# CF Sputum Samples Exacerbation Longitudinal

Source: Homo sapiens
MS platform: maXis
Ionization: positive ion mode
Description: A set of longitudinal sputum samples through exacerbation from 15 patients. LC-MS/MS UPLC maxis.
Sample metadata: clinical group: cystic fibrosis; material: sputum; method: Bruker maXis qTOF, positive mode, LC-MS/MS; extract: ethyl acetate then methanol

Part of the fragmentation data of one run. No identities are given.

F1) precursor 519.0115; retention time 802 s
144.002	32
317.091	31
344.877	35
382.795	34
395.487	51
416.835	35
429.349	33
442.499	50
451.494	32
452.016	36
457.858	33
461.945	33
473.857	32
477.364	31
480.489	100
482.307	38
498.498	57
507.492	35

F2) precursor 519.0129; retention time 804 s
376.996	44
393.207	39
395.486	59
410.472	47
417.164	40
421.264	41
432.480	34
442.497	38
446.309	41
451.491	100
452.481	38
461.907	36
463.020	35
469.198	33
489.496	56
498.499	37
498.997	68
507.500	67

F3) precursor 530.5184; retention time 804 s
84.008	50
324.910	50
408.000	61
414.275	72
424.907	76
428.117	58
437.270	60
440.831	56
442.491	100
452.507	50
456.784	57
457.814	56
468.130	51
473.125	57
508.031	63
511.018	50
519.134	50
521.009	66

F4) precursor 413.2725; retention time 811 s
227.090	30
244.848	31
274.895	31
302.890	47
310.928	43
316.852	31
321.362	32
328.890	31
334.867	36
345.950	32
352.879	60
354.880	32
366.860	29
367.379	31
368.891	52
369.889	29
370.888	100
380.404	34

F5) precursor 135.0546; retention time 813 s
91.966	21
97.960	22
105.075	18
106.067	15
109.024	16
110.976	18
115.969	21
116.933	56
120.089	18
121.090	100

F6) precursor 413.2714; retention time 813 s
274.895	43
276.905	27
283.895	26
301.835	33
310.922	49
311.927	37
316.856	32
317.889	29
332.872	37
334.862	34
344.375	28
351.874	26
352.869	60
361.834	30
365.017	30
368.890	38
370.887	100
388.901	33

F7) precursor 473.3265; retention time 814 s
152.010	32
200.067	33
219.943	33
241.008	36
262.927	32
267.120	32
304.350	29
309.892	40
334.912	31
341.898	41
346.813	35
352.025	35
376.880	30
413.269	38
424.837	33
432.894	34
471.352	36
473.325	100

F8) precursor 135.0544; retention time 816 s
106.067	35
116.932	45
120.077	29
120.865	7
120.941	21
121.089	100
133.090	28

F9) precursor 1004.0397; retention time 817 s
312.058	26
336.915	17
679.731	14
784.195	18
812.070	27
864.084	18
873.663	14
893.611	19
900.699	19
923.472	18
925.396	15
943.812	14
943.867	14
944.007	100
944.994	31
946.009	15
949.491	14
949.765	18

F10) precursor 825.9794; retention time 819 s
552.773	22
597.763	34
648.722	24
658.711	17
659.733	23
676.686	16
680.759	22
681.663	18
688.815	10
690.049	8
691.184	29
741.170	11
743.887	23
818.622	11
825.969	100

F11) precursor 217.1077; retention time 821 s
101.951	100
122.961	51
131.983	57
132.904	51
134.939	49
140.920	52
158.972	48
160.047	59
164.930	48
171.124	50
176.979	63
182.937	50
193.946	63
199.997	52
200.926	51
200.946	62
210.906	52
212.963	53

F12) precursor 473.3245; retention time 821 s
200.068	33
215.071	30
255.099	26
321.879	25
328.876	36
331.856	27
336.181	25
336.864	29
336.897	25
348.368	25
350.373	25
368.863	27
375.919	25
376.834	42
395.361	31
410.851	26
426.858	29
473.327	100

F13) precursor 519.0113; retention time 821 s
150.957	30
309.920	28
315.163	26
392.481	26
395.488	69
402.492	29
404.494	26
415.828	27
424.487	78
431.178	35
434.861	27
442.985	30
447.832	30
451.496	70
480.484	68
498.499	100
498.996	70
507.517	32

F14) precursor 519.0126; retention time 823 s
299.079	21
367.985	23
388.329	24
423.468	21
423.849	22
424.981	21
426.282	21
439.808	23
440.037	27
440.513	22
442.493	44
451.497	73
451.996	57
452.486	23
480.487	27
498.497	100
507.506	86
508.004	27

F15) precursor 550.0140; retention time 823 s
97.989	36
115.961	100
404.494	46
436.197	42
442.493	51
451.490	67
470.302	37
471.494	76
478.821	37
480.490	69
490.837	37
498.492	44
498.999	58
507.503	41
510.008	99
519.012	77
527.004	40
527.516	48

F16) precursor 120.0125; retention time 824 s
103.057	81
106.074	82
107.080	82
116.934	100
118.069	84

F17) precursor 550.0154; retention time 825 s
113.966	46
386.473	48
404.855	42
405.007	39
442.487	35
458.802	37
461.462	37
473.263	45
480.982	56
481.499	43
489.490	58
496.980	36
498.502	52
510.009	100
510.080	37
510.835	40
519.004	86
527.027	38

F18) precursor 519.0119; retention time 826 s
188.984	26
251.006	30
404.490	35
421.795	23
424.474	37
428.356	24
438.390	25
442.497	100
442.996	39
444.457	28
451.377	26
451.498	42
452.506	23
468.289	24
480.482	43
489.999	23
498.497	58
507.509	48

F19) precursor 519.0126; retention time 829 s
339.987	38
386.985	30
390.056	34
396.006	30
413.931	28
417.839	28
427.849	29
430.851	29
433.482	32
433.504	32
442.487	63
443.505	34
451.491	52
480.489	50
481.006	36
498.496	64
499.023	31
507.502	100

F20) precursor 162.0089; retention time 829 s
101.949	53
104.009	50
106.969	13
115.962	37
120.943	38
122.018	49
122.948	37
130.079	46
131.073	36
133.981	100
134.097	45
134.944	91
135.107	46
138.946	37
141.096	54
145.078	12
151.025	47
152.952	51

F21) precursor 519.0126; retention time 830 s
383.840	40
389.168	50
404.979	40
410.315	40
417.355	39
427.343	39
442.492	57
451.497	64
457.845	36
458.534	44
480.486	71
480.993	37
481.486	36
498.497	84
498.587	44
499.170	47
507.510	100
508.493	37

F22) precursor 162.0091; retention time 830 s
97.962	44
97.993	51
100.933	31
104.011	40
116.932	60
120.083	35
120.940	50
124.975	43
133.983	39
134.101	100
134.945	32
135.102	40
136.959	30
138.959	45
146.085	60
146.101	58
149.125	40
154.952	28

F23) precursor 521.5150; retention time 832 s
337.906	40
368.967	31
390.358	30
395.485	54
395.985	46
424.474	31
424.977	34
442.316	41
442.490	49
442.993	32
451.496	100
460.505	30
462.904	35
480.479	41
489.493	47
498.496	50
498.994	46
507.493	50

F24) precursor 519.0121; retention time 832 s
223.005	22
353.127	21
395.982	27
424.475	22
425.490	24
440.346	21
440.869	32
442.486	43
442.667	22
446.847	22
451.500	33
458.134	23
480.488	42
498.494	100
499.011	31
507.505	81
508.022	23
510.496	22

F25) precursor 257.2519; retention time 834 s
140.921	59
152.966	27
158.928	48
168.928	34
170.947	27
182.920	25
185.929	26
198.924	33
200.925	97
216.934	72
218.942	55
221.875	28
231.944	28
234.945	56
235.941	71
236.951	100
248.929	25
252.960	55

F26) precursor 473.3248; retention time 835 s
200.063	60
202.060	23
276.877	21
306.918	20
358.808	28
358.865	20
359.363	21
361.297	19
377.870	21
378.381	23
387.846	24
389.860	20
395.353	21
396.840	20
406.326	20
408.418	21
457.197	20
473.326	100

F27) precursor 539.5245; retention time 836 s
395.487	19
412.329	9
424.474	19
441.500	10
442.490	28
451.502	39
452.001	15
459.353	9
464.900	12
480.489	67
489.499	14
489.984	17
490.082	10
498.499	100
498.996	25
499.501	19
507.503	98
508.058	11

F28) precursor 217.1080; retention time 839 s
97.993	66
138.102	64
152.952	75
155.919	47
157.959	48
164.009	44
164.943	45
166.942	58
169.073	52
170.964	75
173.137	43
173.929	51
176.931	92
182.948	52
184.935	44
193.952	50
199.997	100
201.002	61

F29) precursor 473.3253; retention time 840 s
150.017	18
200.062	38
202.071	20
354.801	19
354.887	16
374.867	21
378.826	23
386.887	21
388.870	19
390.847	17
395.828	20
411.352	16
416.080	19
429.827	16
430.851	16
434.332	18
437.882	17
473.322	100
